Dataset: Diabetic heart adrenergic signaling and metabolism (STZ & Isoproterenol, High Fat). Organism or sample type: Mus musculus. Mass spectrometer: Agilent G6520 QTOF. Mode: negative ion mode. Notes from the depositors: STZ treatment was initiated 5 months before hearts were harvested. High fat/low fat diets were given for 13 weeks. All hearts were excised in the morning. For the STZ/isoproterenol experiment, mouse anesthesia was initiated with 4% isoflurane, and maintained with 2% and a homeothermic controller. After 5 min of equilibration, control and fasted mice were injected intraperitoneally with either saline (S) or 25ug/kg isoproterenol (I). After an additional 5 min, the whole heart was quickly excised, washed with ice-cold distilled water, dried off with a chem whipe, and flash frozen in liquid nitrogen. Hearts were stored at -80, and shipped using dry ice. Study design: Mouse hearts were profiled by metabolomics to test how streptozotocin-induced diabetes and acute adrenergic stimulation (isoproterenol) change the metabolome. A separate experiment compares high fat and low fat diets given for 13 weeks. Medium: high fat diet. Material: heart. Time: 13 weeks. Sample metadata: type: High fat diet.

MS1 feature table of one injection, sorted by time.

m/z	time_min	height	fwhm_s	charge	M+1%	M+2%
343.118	6.41	1.8e3	58	-	-	-
159.100	6.41	1.7e3	13	-	-	-
540.179	6.41	1.3e3	57	1	36	-
753.452	6.41	1.0e3	30	-	-	-
143.105	6.43	3.7e3	21	-	-	-
721.473	6.43	3.4e3	66	-	-	-
781.538	6.43	1.5e3	60	-	-	-
172.955	6.45	1.8e3	26	-	-	-
173.083	6.45	1.3e3	14	-	-	-
1158.628	6.45	8.7e2	31	1	73	73
764.540	6.45	8.3e2	45	-	-	-
159.098	6.46	1.4e3	22	-	-	-
227.195	6.46	1.4e3	16	-	-	-
727.448	6.46	1.3e3	28	-	-	-
849.572	6.48	3.1e3	65	-	-	-
329.243	6.48	1.6e3	60	-	-	-
696.456	6.48	9.1e2	57	-	-	-
896.601	6.48	8.9e2	39	-	-	-
795.507	6.48	8.9e2	10	-	-	-
909.555	6.48	8.5e2	32	-	-	-
824.526	6.51	3.4e3	60	1	55	-
842.942	6.51	9.9e2	15	-	-	-
764.540	6.53	8.2e2	40	-	-	-
378.082	6.54	4.5e3	123	-	-	-
806.545	6.54	1.3e3	46	-	-	-
1112.967	6.54	1.2e3	382	-	-	-
359.109	6.54	9.8e2	7	-	-	-
243.044	6.56	2.3e3	32	-	-	-
871.580	6.56	1.1e3	69	-	-	-
780.537	6.58	3.1e3	59	-	-	-
761.555	6.58	1.9e3	19	-	-	-
763.542	6.58	1.0e3	7	-	-	-
874.576	6.58	8.1e2	23	-	-	-
465.152	6.59	1.2e3	14	-	-	-
279.023	6.59	1.1e3	10	-	-	-
682.584	6.59	1.0e3	86	-	-	-
751.511	6.59	9.4e2	7	-	-	-
1009.026	6.59	8.8e2	57	-	-	-
695.453	6.61	1.9e3	59	-	-	-
777.537	6.61	9.7e2	7	-	-	-
870.577	6.63	2.8e3	63	-	-	-
876.514	6.64	1.2e3	29	-	-	-
895.597	6.66	1.5e3	56	-	-	-
886.529	6.66	8.4e2	52	-	-	-
146.023	6.68	9.6e2	22	-	-	-
851.556	6.69	1.9e3	43	-	-	-
93.033	6.69	1.8e3	171	-	-	-
286.093	6.69	8.8e2	14	-	-	-
391.283	6.71	8.7e2	21	-	-	-
143.107	6.71	8.6e2	6	-	-	-
751.506	6.71	8.5e2	13	-	-	-
878.576	6.71	8.4e2	10	1	58	-
171.132	6.71	8.2e2	32	-	-	-
838.535	6.73	1.4e3	70	-	-	-
599.301	6.74	1.2e3	11	-	-	-
483.107	6.74	8.4e2	45	-	-	-
788.516	6.76	3.4e3	111	-	-	-
722.476	6.76	2.2e3	70	1	39	-
782.547	6.76	8.4e2	17	-	-	-
359.112	6.78	9.4e2	32	-	-	-
874.481	6.79	1.1e3	55	-	-	-
761.542	6.81	1.7e3	24	-	-	-
847.608	6.81	1.2e3	69	-	-	-
309.273	6.81	9.2e2	21	-	-	-
325.026	6.81	8.6e2	28	-	-	-
171.099	6.83	1.3e3	45	-	-	-
242.075	6.84	2.5e3	81	-	-	-
292.067	6.84	1.8e3	69	-	-	-
465.151	6.84	1.0e3	10	-	-	-
341.167	6.84	9.1e2	15	-	-	-
294.065	6.84	8.4e2	19	-	-	-
812.525	6.86	2.2e3	81	1	58	-
171.003	6.86	1.3e3	41	-	-	-
249.140	6.88	8.4e2	8	-	-	-
776.536	6.89	3.4e3	149	-	-	-
141.089	6.89	9.6e2	17	-	-	-
961.612	6.89	8.7e2	35	-	-	-
846.596	6.91	2.5e3	198	-	-	-
316.111	6.91	1.2e3	61	-	-	-
391.278	6.91	8.3e2	26	-	-	-
876.538	6.94	9.7e2	14	-	-	-
777.540	6.94	9.6e2	45	-	-	-
858.508	6.96	4.3e3	62	-	-	-
847.599	6.96	1.2e3	60	-	-	-
850.565	6.98	3.9e3	103	-	-	-
1159.972	6.98	1.0e3	213	-	-	-
876.525	6.99	1.2e3	27	-	-	-
711.928	7.01	8.3e2	89	-	-	-
753.457	7.03	1.1e3	30	-	-	-
647.308	7.03	9.9e2	38	1	41	-
208.065	7.06	1.1e3	57	-	-	-
853.555	7.08	1.2e3	35	-	-	-
887.603	7.11	1.3e3	55	-	-	-
699.478	7.13	8.8e2	66	-	-	-
683.582	7.13	8.3e2	19	-	-	-
341.170	7.13	8.3e2	10	-	-	-
851.574	7.14	1.9e3	64	-	-	-
730.476	7.14	1.1e3	24	-	-	-
129.090	7.14	9.7e2	14	-	-	-
171.133	7.14	8.4e2	14	-	-	-
744.526	7.16	9.1e2	27	-	-	-
983.978	7.17	3.3e3	23	-	-	-
645.293	7.17	2.7e3	34	1	40	29
176.041	7.21	1.7e3	166	-	-	-
270.203	7.21	9.2e2	12	-	-	-
757.537	7.22	1.5e3	69	-	-	-
854.536	7.22	1.0e3	24	-	-	-
146.023	7.24	9.6e2	92	-	-	-
825.550	7.26	1.5e3	12	-	-	-
878.566	7.26	1.1e3	35	1	60	-
289.054	7.26	9.8e2	36	-	-	-
845.558	7.27	4.3e3	83	-	-	-
145.084	7.27	2.9e3	15	-	-	-
756.536	7.27	2.8e3	77	-	-	-
238.021	7.27	2.8e3	48	-	-	-
799.533	7.27	1.4e3	115	-	-	-
163.037	7.27	1.3e3	41	-	-	-
698.475	7.29	2.4e3	62	-	-	-
196.071	7.29	1.2e3	12	-	-	-
730.470	7.29	1.1e3	41	-	-	-
963.619	7.29	8.5e2	22	-	-	-
181.066	7.31	3.9e3	50	-	-	-
795.520	7.31	3.3e3	66	-	-	-
853.554	7.31	1.5e3	22	-	-	-
821.537	7.32	2.2e3	79	-	-	-
208.067	7.32	1.0e3	46	-	-	-
876.550	7.32	8.4e2	8	-	-	-
643.277	7.34	4.0e3	28	1	38	-
763.503	7.34	2.0e3	61	-	-	-
240.017	7.34	1.0e3	37	-	-	-
697.469	7.36	3.7e3	71	-	-	-
789.524	7.36	1.6e3	101	-	-	-
202.045	7.37	2.1e3	57	-	-	-
671.456	7.37	1.8e3	70	1	52	-
442.131	7.37	1.0e3	7	-	-	-
329.239	7.39	1.5e3	44	-	-	-
801.527	7.39	1.3e3	10	-	-	-
854.545	7.39	9.7e2	6	-	-	-
601.220	7.39	8.1e2	15	-	-	-
139.982	7.41	3.3e3	38	-	-	-
852.559	7.41	2.3e3	96	-	-	-
247.039	7.41	1.2e3	40	-	-	-
357.217	7.41	1.1e3	13	-	-	-
277.211	7.42	8.5e2	32	-	-	-
304.231	7.42	8.5e2	38	-	-	-
762.499	7.44	3.7e3	84	-	-	-
679.237	7.44	2.2e3	24	-	-	-
726.493	7.44	1.0e3	48	-	-	-
392.190	7.46	1.2e3	8	-	-	-
305.243	7.46	1.2e3	31	-	-	-
292.068	7.46	9.9e2	22	-	-	-
356.213	7.47	3.7e3	19	-	-	-
621.590	7.47	9.6e2	74	-	-	-
693.437	7.49	9.5e2	75	1	52	-
827.541	7.51	1.8e3	103	-	-	-
465.141	7.51	8.7e2	9	-	-	-
771.502	7.52	1.8e3	53	-	-	-
309.273	7.52	1.0e3	34	-	-	-
359.115	7.52	9.0e2	11	-	-	-
309.215	7.52	8.8e2	29	-	-	-
641.260	7.54	2.3e3	23	1	33	-
657.264	7.54	1.9e3	21	-	-	-
782.551	7.54	1.4e3	75	-	-	-
861.525	7.54	1.3e3	68	-	-	-
659.259	7.56	9.2e2	11	-	-	-
196.073	7.56	9.0e2	24	-	-	-
680.239	7.56	8.2e2	21	-	-	-
227.196	7.57	1.2e3	58	-	-	-
860.522	7.59	3.9e3	71	-	-	-
149.984	7.59	3.8e3	14	-	-	-
814.535	7.61	1.3e3	78	1	51	-
277.211	7.61	1.0e3	18	-	-	-
289.051	7.61	8.5e2	13	-	-	-
723.482	7.62	1.9e3	77	-	-	-
716.511	7.64	1.1e3	198	-	-	-
635.198	7.64	9.9e2	31	1	51	-
479.166	7.66	1.3e3	173	-	-	-
305.239	7.66	1.0e3	10	-	-	-
806.540	7.66	9.7e2	27	-	-	-
826.539	7.67	3.5e3	113	-	-	-
796.524	7.67	1.4e3	61	-	-	-
830.506	7.67	1.1e3	18	-	-	-
853.568	7.67	1.0e3	7	-	-	-
824.558	7.69	3.2e3	62	1	52	-
770.501	7.69	3.1e3	66	-	-	-
482.112	7.69	1.4e3	43	-	-	-
724.487	7.69	1.3e3	61	-	-	-
157.084	7.69	9.9e2	20	-	-	-
751.525	7.69	9.8e2	36	-	-	-
800.530	7.71	2.6e3	63	-	-	-
853.557	7.72	1.0e3	5	-	-	-
484.115	7.72	9.5e2	20	-	-	-
823.561	7.72	8.8e2	43	-	-	-
833.503	7.74	4.1e3	63	-	-	-
769.534	7.74	1.4e3	124	-	-	-
391.282	7.74	9.0e2	45	-	-	-
878.561	7.74	9.0e2	17	-	-	-
597.518	7.76	2.5e3	39	-	-	-
599.222	7.76	2.2e3	37	-	-	-
620.587	7.76	1.9e3	199	-	-	-
465.135	7.76	1.0e3	5	-	-	-
803.536	7.76	9.0e2	13	-	-	-
157.119	7.76	8.8e2	46	-	-	-
828.545	7.77	2.0e3	79	1	45	-
227.134	7.77	1.0e3	27	-	-	-
653.235	7.79	8.8e2	20	-	-	-
768.532	7.80	4.4e3	211	-	-	-
834.507	7.80	2.2e3	70	-	-	-
172.954	7.80	2.1e3	108	-	-	-
761.522	7.80	1.9e3	74	-	-	-
331.260	7.80	1.3e3	68	-	-	-
271.091	7.80	1.3e3	10	-	-	-
359.111	7.80	1.1e3	48	-	-	-
802.545	7.82	1.6e3	34	-	-	-
154.944	7.84	1.8e3	69	-	-	-
173.114	7.84	1.5e3	16	-	-	-
537.498	7.85	4.5e3	42	-	-	-
894.572	7.85	8.7e2	8	-	-	-
483.108	7.87	4.7e3	64	-	-	-
147.042	7.87	1.3e3	10	-	-	-
801.534	7.87	1.3e3	69	-	-	-
305.242	7.87	1.0e3	27	-	-	-
277.212	7.87	1.0e3	32	-	-	-
374.168	7.89	1.7e3	14	-	-	-
538.502	7.90	1.2e3	38	-	-	-
599.298	7.90	1.0e3	8	-	-	-
806.536	7.90	9.8e2	10	-	-	-
571.278	7.92	3.8e3	16	1	32	-
848.581	7.92	1.4e3	37	-	-	-
442.127	7.92	1.3e3	59	-	-	-
600.224	7.92	1.1e3	32	-	-	-
757.544	7.92	1.0e3	7	-	-	-
882.517	7.94	1.3e3	19	-	-	-
853.571	7.94	1.2e3	29	-	-	-
484.110	7.94	1.0e3	25	-	-	-
830.527	7.94	9.1e2	17	1	68	-
232.999	7.95	9.1e2	20	-	-	-
597.085	7.95	8.9e2	22	-	-	-
802.538	7.97	1.9e3	55	-	-	-
540.134	7.97	1.1e3	33	-	-	-
115.074	7.99	3.9e3	13	-	-	-
743.528	7.99	2.5e3	97	-	-	-
777.541	7.99	1.2e3	43	1	63	-
136.005	7.99	8.6e2	16	-	-	-
130.068	8.00	1.1e3	9	-	-	-
854.562	8.02	1.3e3	42	-	-	-
134.058	8.02	8.7e2	14	-	-	-
539.129	8.04	4.2e3	30	-	-	-
116.961	8.04	1.0e3	87	-	-	-
122.965	8.04	8.4e2	69	-	-	-
738.494	8.05	9.7e2	49	-	-	-
1122.000	8.05	9.6e2	303	-	-	-
804.541	8.07	1.5e3	54	-	-	-
258.916	8.07	1.1e3	98	-	-	-
289.053	8.07	9.8e2	13	-	-	-
243.164	8.07	9.6e2	15	-	-	-
894.567	8.07	8.7e2	8	-	-	-
803.545	8.07	8.4e2	4	-	-	-
742.526	8.09	4.5e3	101	-	-	-
541.128	8.09	1.9e3	28	-	-	-
635.198	8.09	1.4e3	36	1	54	-
271.091	8.09	1.3e3	9	-	-	-
465.124	8.09	1.1e3	22	-	-	-
871.537	8.10	1.5e3	42	-	-	-
854.574	8.10	1.1e3	16	-	-	-
443.123	8.12	1.7e3	56	-	-	-
806.521	8.14	1.1e3	24	-	-	-
575.472	8.15	3.0e3	46	1	23	-
248.966	8.15	9.3e2	15	-	-	-
465.116	8.17	9.9e2	19	-	-	-
562.509	8.19	2.8e3	31	-	-	-
658.563	8.19	1.4e3	60	-	-	-
601.487	8.19	1.3e3	29	-	-	-
253.211	8.19	1.2e3	6	-	-	-
771.504	8.20	1.3e3	21	-	-	-
147.046	8.20	1.2e3	14	-	-	-
637.195	8.20	8.2e2	29	1	49	-
328.955	8.22	2.1e3	13	-	-	-
828.555	8.22	1.2e3	13	-	-	-
622.530	8.22	1.2e3	39	1	44	-
475.950	8.24	1.2e3	12	-	-	-
800.541	8.24	9.8e2	18	-	-	-
564.987	8.25	3.7e3	15	1	16	-
883.544	8.25	1.7e3	19	-	-	-
563.512	8.25	1.3e3	31	-	-	-
580.961	8.25	1.3e3	15	-	-	-
330.958	8.25	1.1e3	17	-	-	-
429.119	8.25	1.0e3	19	-	-	-
682.579	8.25	1.0e3	71	-	-	-
656.563	8.27	2.8e3	73	-	-	-
206.043	8.27	1.7e3	8	-	-	-
711.970	8.27	1.2e3	6	-	-	-
413.294	8.27	8.7e2	20	-	-	-
599.490	8.29	3.6e3	29	-	-	-
433.966	8.29	1.5e3	15	-	-	-
905.552	8.29	1.1e3	29	-	-	-
917.583	8.29	9.8e2	36	-	-	-
894.579	8.29	9.6e2	41	-	-	-
541.131	8.29	9.1e2	7	-	-	-
836.993	8.29	8.3e2	11	-	-	-
881.553	8.30	4.5e3	28	1	54	-
600.485	8.30	3.3e3	26	-	-	-
965.983	8.30	2.2e3	78	-	-	-
775.158	8.30	1.5e3	19	1	42	-
566.983	8.30	1.1e3	13	-	-	-
130.083	8.30	9.6e2	15	-	-	-
931.567	8.32	2.9e3	32	1	59	-
815.012	8.32	2.1e3	15	1	26	-
253.213	8.32	1.1e3	12	-	-	-
915.568	8.32	9.9e2	30	-	-	-
237.086	8.34	4.4e3	43	-	-	-
421.219	8.34	2.4e3	63	-	-	-
410.120	8.34	2.1e3	24	1	21	-
809.003	8.34	1.6e3	22	-	-	-
329.234	8.34	1.5e3	14	-	-	-
773.515	8.34	9.6e2	17	-	-	-
684.586	8.34	9.0e2	51	-	-	-
208.064	8.34	8.5e2	9	-	-	-
558.979	8.35	2.1e3	15	-	-	-
940.018	8.35	1.1e3	20	-	-	-
689.997	8.35	8.2e2	15	-	-	-
891.548	8.37	1.9e3	31	-	-	-
933.579	8.37	1.8e3	44	-	-	-
180.036	8.37	1.6e3	12	-	-	-
937.989	8.37	1.5e3	49	-	-	-
817.007	8.37	8.8e2	11	-	-	-
401.938	8.37	8.8e2	21	-	-	-
907.567	8.39	4.6e3	29	1	61	-
554.131	8.39	1.6e3	64	1	29	-
1065.035	8.39	1.0e3	16	-	-	-
858.512	8.39	1.0e3	32	-	-	-
145.986	8.39	9.6e2	19	-	-	-
163.997	8.40	2.6e3	28	-	-	-
284.262	8.40	8.5e2	59	-	-	-
629.168	8.42	2.6e3	31	1	48	-
959.958	8.42	1.4e3	345	-	-	-
889.556	8.42	1.2e3	23	-	-	-
789.021	8.42	8.9e2	18	-	-	-
900.543	8.42	8.2e2	46	-	-	-
536.998	8.43	3.1e3	27	1	21	32
912.562	8.43	1.3e3	22	-	-	-
288.971	8.43	1.0e3	14	-	-	-
466.117	8.43	8.6e2	30	-	-	-
899.544	8.47	1.2e3	37	-	-	-
828.975	8.47	8.9e2	44	-	-	-
120.037	8.48	1.1e3	26	-	-	-
1006.562	8.48	8.6e2	24	-	-	-
422.092	8.50	1.9e3	15	-	-	-
397.016	8.52	9.4e2	17	-	-	-
787.022	8.55	1.9e3	47	1	28	-
912.034	8.55	1.7e3	38	1	30	43
136.889	8.55	9.9e2	38	-	-	-
391.281	8.55	8.1e2	40	-	-	-
754.058	8.57	8.3e2	16	-	-	-
934.585	8.57	8.2e2	69	-	-	-
806.489	8.58	1.3e3	13	-	-	-
879.081	8.58	1.2e3	8	-	-	-
341.079	8.60	1.1e3	10	-	-	-
832.500	8.62	2.0e3	43	-	-	-
806.484	8.70	1.3e3	18	-	-	-
210.040	8.70	8.4e2	12	-	-	-
1138.089	8.70	8.3e2	35	-	-	-
502.042	8.72	4.4e3	36	-	-	-
876.335	8.72	9.4e2	12	-	-	-
627.054	8.73	2.5e3	35	-	-	-
1024.011	8.75	2.8e3	8	-	-	-
1126.603	8.75	2.8e3	30	1	36	-
375.032	8.75	2.3e3	37	-	-	-
1003.087	8.75	2.0e3	26	-	-	-
879.075	8.75	1.8e3	30	-	-	-
1190.099	8.77	1.3e3	25	-	-	-
1198.103	8.78	3.0e3	34	2	167	-
1073.590	8.78	1.8e3	35	1	55	-
1063.597	8.80	3.5e3	27	1	36	-
1136.095	8.80	3.4e3	34	1	62	-
880.072	8.80	1.1e3	32	-	-	-
628.053	8.82	1.8e3	14	-	-	-
1127.596	8.82	9.9e2	15	2	198	-
1001.901	8.82	9.5e2	12	-	-	-
1197.602	8.83	4.1e3	35	-	-	-
1002.090	8.83	2.3e3	30	-	-	-
936.587	8.83	1.0e3	26	1	87	-
1063.099	8.85	3.7e3	27	1	50	-
514.276	8.85	2.3e3	13	1	33	-
1074.087	8.85	1.1e3	24	-	-	-
1190.604	8.85	1.0e3	18	-	-	-
1000.594	8.85	8.8e2	32	-	-	-
1135.097	8.87	3.1e3	35	2	70	-
1199.101	8.87	3.0e3	35	-	-	-
999.903	8.87	1.1e3	10	-	-	-
228.155	8.87	1.1e3	10	-	-	-
376.027	8.88	3.3e3	39	-	-	-
754.064	8.88	1.0e3	30	-	-	-
503.038	8.90	3.1e3	33	1	16	-
1136.595	8.90	2.1e3	36	1	56	-
806.494	8.90	1.1e3	13	-	-	-
1150.079	8.90	9.8e2	42	-	-	-
999.591	8.90	8.5e2	30	-	-	-
1072.589	8.92	1.6e3	35	-	-	-
1047.000	8.95	1.6e3	28	-	-	-
